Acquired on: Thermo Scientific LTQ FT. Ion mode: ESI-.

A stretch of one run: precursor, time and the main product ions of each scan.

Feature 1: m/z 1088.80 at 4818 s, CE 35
strong (>30%): 758.16 1042.47 1043.44
medium (5-30%): 712.23 759.45 776.15 1040.55 1041.53

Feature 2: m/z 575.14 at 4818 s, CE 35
strong (>30%): 530.17 531.01 531.99
medium (5-30%): 500.09 501.09 502.07 519.06 529.05
weak (<5%): 527.52

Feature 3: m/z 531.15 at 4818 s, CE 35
strong (>30%): 500.08 501.05 502.01 518.99
medium (5-30%): 457.00 458.21 471.03 473.15 475.06 485.98 487.00 487.89 499.22 516.97 518.06 520.11
weak (<5%): 275.93 452.31 476.24 484.58 488.99 505.19

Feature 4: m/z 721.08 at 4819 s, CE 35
strong (>30%): 646.09 647.01 674.94 675.83 676.85 677.91
medium (5-30%): 572.96 574.16 575.06 576.00 630.91 631.75 645.01 648.16 661.22 690.16 703.18 705.39
weak (<5%): 315.76 474.28 495.01 500.05 518.92 531.29 603.24 629.88 632.61 664.40 665.57 679.04 681.47 692.09 693.08 719.37

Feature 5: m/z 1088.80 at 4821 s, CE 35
strong (>30%): 758.17 1041.86 1042.55
medium (5-30%): 712.47 759.31 776.21 1040.30 1043.53
weak (<5%): 998.31 1060.37

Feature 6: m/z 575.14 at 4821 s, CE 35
strong (>30%): 530.09 530.93 531.92
medium (5-30%): 501.15 519.10 529.01
weak (<5%): 500.02 556.46

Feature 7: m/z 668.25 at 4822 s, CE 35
strong (>30%): 202.01 261.92 403.95 404.98 447.06 622.67 626.21 630.66
medium (5-30%): 260.93 303.85 399.44 415.74 430.01 445.94 447.93 465.14 465.84 470.50 492.95 508.88 513.89 522.79 562.66 576.40 578.38 594.63 609.65 611.05 613.93 619.57 620.73 623.85 625.10 638.45 641.08 653.09

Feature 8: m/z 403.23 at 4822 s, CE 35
strong (>30%): 358.14 358.84 359.97
medium (5-30%): 148.95 161.22 209.05 212.76 231.07 292.97 309.85 313.79 318.09 325.92 333.90 335.75 345.01 346.82 354.70 355.90 360.77 366.17 369.82 373.83 374.86 376.96 380.48 385.47 386.12 387.41 402.95
weak (<5%): 228.90 244.95 319.71 356.61 384.56 388.22

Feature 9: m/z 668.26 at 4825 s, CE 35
strong (>30%): 262.14 404.99 446.92 465.00 622.31 624.98
medium (5-30%): 244.19 263.01 303.77 401.84 402.95 404.28 406.08 407.08 442.00 465.83 488.79 520.78 522.86 547.58 558.74 576.42 578.09 600.66 606.15 609.12 610.12 620.35 623.70 625.91 627.21 630.91 646.86 648.39 651.06 652.35

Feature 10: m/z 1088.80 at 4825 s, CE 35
strong (>30%): 758.32 1042.48
medium (5-30%): 712.42 759.39 1040.28 1041.86 1043.64 1048.27 1068.80
weak (<5%): 713.45 756.75 757.60 843.89 985.23 1014.10 1018.30 1029.78 1066.27

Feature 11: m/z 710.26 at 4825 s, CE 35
strong (>30%): 321.91 464.98 507.07 524.89
medium (5-30%): 262.03 304.15 405.16 422.71 443.01 462.67 466.17 488.86 505.15 508.13 566.20 583.12 608.37 609.18 614.61 621.70 636.21 637.15 641.86 653.73 662.69 664.22 666.03 667.01 667.83 668.57 676.98 679.03 682.64 684.14 690.31 692.25

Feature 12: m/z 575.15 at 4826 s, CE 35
strong (>30%): 529.91 530.95 532.09
medium (5-30%): 500.83 516.84 518.81 528.86 545.14 547.16
weak (<5%): 501.43 514.85 525.19 528.01 533.20 534.87 555.96 557.00 558.49

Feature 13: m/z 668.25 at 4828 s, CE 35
strong (>30%): 261.99 447.03 465.03 622.89 626.08
medium (5-30%): 201.92 220.04 303.78 304.97 359.97 399.22 400.25 402.03 404.12 405.16 412.70 448.17 463.94 482.62 507.35 515.63 545.42 567.19 578.69 581.29 594.07 599.87 605.58 610.77 612.85 620.75 621.79 624.71 637.83 641.89 650.11

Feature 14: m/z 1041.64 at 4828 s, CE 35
strong (>30%): 631.30 857.23
medium (5-30%): 908.72 995.64
weak (<5%): 404.22 545.25 587.25 712.53 993.10 998.85 1021.41

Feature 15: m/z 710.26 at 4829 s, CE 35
strong (>30%): 465.11 506.91 524.81 608.13
medium (5-30%): 303.72 321.29 321.95 404.84 422.69 423.46 457.18 521.02 584.07 593.58 653.16 653.86 663.90 664.68 665.80 668.51 678.95 691.40
weak (<5%): 224.86 261.76 304.35 359.99 387.02 475.94 493.26 546.72 558.94 574.85 633.86 642.85 692.73 701.99

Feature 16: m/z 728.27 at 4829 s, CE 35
strong (>30%): 710.08
medium (5-30%): 267.26 440.64 584.58 587.67 655.51 658.81 668.27 670.53 671.31 682.41 683.12 684.82 709.46 711.71
weak (<5%): 362.27 395.13 423.04 504.79 624.14 665.37 669.80 680.47 698.24 700.52

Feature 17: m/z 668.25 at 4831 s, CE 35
strong (>30%): 262.05 446.95 465.03 626.02
medium (5-30%): 202.00 233.32 244.20 263.12 304.12 321.60 386.35 402.08 402.87 404.07 405.16 406.14 448.16 460.09 464.06 477.65 480.82 589.40 598.92 600.21 608.08 608.85 611.78 620.50 621.97 623.03 624.59 649.01 649.85 650.94 665.68
weak (<5%): 609.89

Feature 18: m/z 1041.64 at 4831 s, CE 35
strong (>30%): 631.18 857.37
medium (5-30%): 545.17 821.89
weak (<5%): 752.38

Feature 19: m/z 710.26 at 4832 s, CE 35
strong (>30%): 321.88 465.05 506.99 524.77 608.18 653.62
medium (5-30%): 303.53 322.88 371.79 405.06 422.77 465.91 468.65 490.60 507.93 570.82 609.12 610.11 652.59 663.36 665.99 667.15 674.99 690.13 694.78
weak (<5%): 388.27 406.81 525.48 532.78 558.72 566.83 598.78 646.66 650.04 673.02 676.81

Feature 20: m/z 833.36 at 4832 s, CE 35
strong (>30%): 599.41
medium (5-30%): 485.57 499.00 511.15 589.81 597.32 600.52 685.55 692.42 722.01 765.85
weak (<5%): 358.23 429.56 590.72 662.55 686.83 712.46 733.82 748.29 775.32 787.79 797.58

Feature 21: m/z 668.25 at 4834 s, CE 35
strong (>30%): 262.12 447.00 465.11 626.10
medium (5-30%): 202.08 244.16 303.83 305.32 366.96 374.02 387.03 403.95 404.84 406.22 424.94 448.12 464.07 465.97 599.21 608.27 610.87 622.96 644.95 649.80
weak (<5%): 258.92 279.53 326.14 359.21 359.85 402.25 432.67 499.45 532.73 576.49 584.79 593.02

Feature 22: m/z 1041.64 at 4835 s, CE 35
strong (>30%): 631.14 857.38
medium (5-30%): 856.77
weak (<5%): 712.49 721.83 819.55 822.16 1015.56

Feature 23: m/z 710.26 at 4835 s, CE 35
strong (>30%): 321.81 465.09 506.98 524.84 608.14
medium (5-30%): 262.03 303.97 385.30 422.84 457.11 466.06 489.87 508.05 525.51 529.13 625.66 652.52 653.91 662.37 664.47 666.35 693.00
weak (<5%): 445.02 521.57 531.47 537.15 582.23 589.77 620.72 648.55

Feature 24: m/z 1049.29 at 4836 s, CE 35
strong (>30%): 668.20 710.04
medium (5-30%): 447.13 464.89 507.10 508.05 524.94 625.70 628.73 669.07 711.05 727.77 823.88 888.24 933.96 942.91 962.55 973.00 988.65 996.57 1003.59
weak (<5%): 751.99 824.61 826.37 891.08 953.04 968.15 969.04 1007.62 1019.05

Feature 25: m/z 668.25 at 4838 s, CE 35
strong (>30%): 261.96 405.06 446.96 464.93
medium (5-30%): 201.82 244.17 263.16 303.83 321.95 360.08 403.83 406.17 447.99 465.90 576.93 608.79 620.71 622.13 623.19 624.76 626.22 627.11 633.81 646.89
weak (<5%): 199.86 257.19 276.22 324.97 341.78 402.07 460.85 482.78 523.91 557.73 589.36 608.07

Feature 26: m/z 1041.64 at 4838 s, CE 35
strong (>30%): 631.19 857.30
medium (5-30%): 858.29
weak (<5%): 404.25 545.01 587.48 632.25 732.60 994.33 996.26

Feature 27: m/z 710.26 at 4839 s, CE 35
strong (>30%): 465.08 506.91 524.78 608.11
medium (5-30%): 262.05 304.06 321.72 422.59 489.34 624.63 625.90 640.77 642.04 653.87 676.03 690.76 692.72
weak (<5%): 369.03 405.07 447.12 465.93 485.96 488.63 490.75 514.76 629.16 636.00 666.71 678.47

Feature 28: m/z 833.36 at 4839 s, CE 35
strong (>30%): 599.41
medium (5-30%): 589.93 600.33 745.73 788.13 814.14
weak (<5%): 340.91 444.55 531.88 591.73 595.08 691.34 695.29 698.85 764.44 774.64 776.73 785.58 805.87

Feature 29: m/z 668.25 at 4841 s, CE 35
strong (>30%): 262.01 447.08 464.92
medium (5-30%): 202.06 244.08 274.88 398.97 404.02 405.02 432.76 447.96 466.13 563.87 608.39 609.36 623.00 625.96
weak (<5%): 276.25 303.73 360.91 431.00 438.21 449.80 491.81 526.31 587.36 604.39 609.97 621.07 623.68

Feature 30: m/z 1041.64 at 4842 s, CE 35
strong (>30%): 631.23 857.25
medium (5-30%): 690.40 990.42
weak (<5%): 630.57 712.68 951.47

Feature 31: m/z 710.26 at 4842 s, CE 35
strong (>30%): 321.66 465.06 506.98 524.60
medium (5-30%): 235.53 262.10 307.05 310.06 422.89 423.90 443.99 466.07 488.22 507.95 525.70 589.83 607.90 609.00 625.79 652.90 653.64 660.04 663.37 664.64 672.44
weak (<5%): 258.91 303.93 404.02 406.07 555.82 558.90 579.60 588.85 666.73 691.94

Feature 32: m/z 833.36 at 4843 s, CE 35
strong (>30%): 599.43
medium (5-30%): 561.37 600.37 741.81 785.03
weak (<5%): 310.05 575.42 613.40 647.57 684.50 787.45 788.23 814.03

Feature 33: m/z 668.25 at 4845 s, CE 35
strong (>30%): 262.02 446.90 465.11
medium (5-30%): 201.87 220.93 244.15 263.03 303.95 365.01 405.11 406.13 429.75 448.10 567.68 579.96 608.09 608.76 621.06 623.73 624.69 626.14 627.34
weak (<5%): 322.02 400.61 402.04 403.33 431.82 435.12 464.28 479.73 522.94 533.33 539.03 542.90 599.32 621.88

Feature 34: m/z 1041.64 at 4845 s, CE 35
strong (>30%): 631.15 857.28
medium (5-30%): 404.34 545.05
weak (<5%): 370.16 484.10 795.54 993.83 1024.13

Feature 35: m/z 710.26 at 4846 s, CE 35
strong (>30%): 506.91 524.76
medium (5-30%): 262.06 322.02 354.74 422.79 465.07 507.97 525.83 547.82 607.94 609.25 621.34 653.79
weak (<5%): 405.18 466.94 516.20 580.05 605.95 611.85 676.99

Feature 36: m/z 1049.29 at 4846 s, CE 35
strong (>30%): 524.88 668.04 709.95 710.80
medium (5-30%): 304.06 465.05 506.85 607.70 625.60 668.69 669.31 727.42 728.21 827.98 971.04 1000.87 1003.27 1029.01 1029.63
weak (<5%): 525.48 649.88 799.03 804.32 825.86 894.46 953.65 968.59 1002.44 1030.54

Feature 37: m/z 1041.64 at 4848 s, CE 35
strong (>30%): 631.30 857.17
medium (5-30%): 996.93
weak (<5%): 545.23 632.31 821.91 880.20 971.51 994.87

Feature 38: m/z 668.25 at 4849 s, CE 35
strong (>30%): 262.09 446.94 448.17 465.02
medium (5-30%): 202.06 263.22 321.59 386.36 386.99 398.91 401.95 405.17 479.94 482.93 535.43 563.08 604.94 610.78 622.26 624.48 626.14 648.91 651.01
weak (<5%): 243.94 345.44 404.19 466.02 492.49 549.71 611.89 627.40 649.87

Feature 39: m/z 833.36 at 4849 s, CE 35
strong (>30%): 599.30 600.43
medium (5-30%): 589.91 591.07 610.38 698.86 765.80
weak (<5%): 587.78 591.85 611.99 716.93 766.68 786.06 794.75

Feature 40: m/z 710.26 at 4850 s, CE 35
strong (>30%): 321.75 465.21 506.89 524.87 608.05
medium (5-30%): 399.26 422.55 486.86 509.18 594.65 609.07 631.97 652.75 653.62 673.90
weak (<5%): 304.98 337.06 402.57 521.94 625.44 671.60
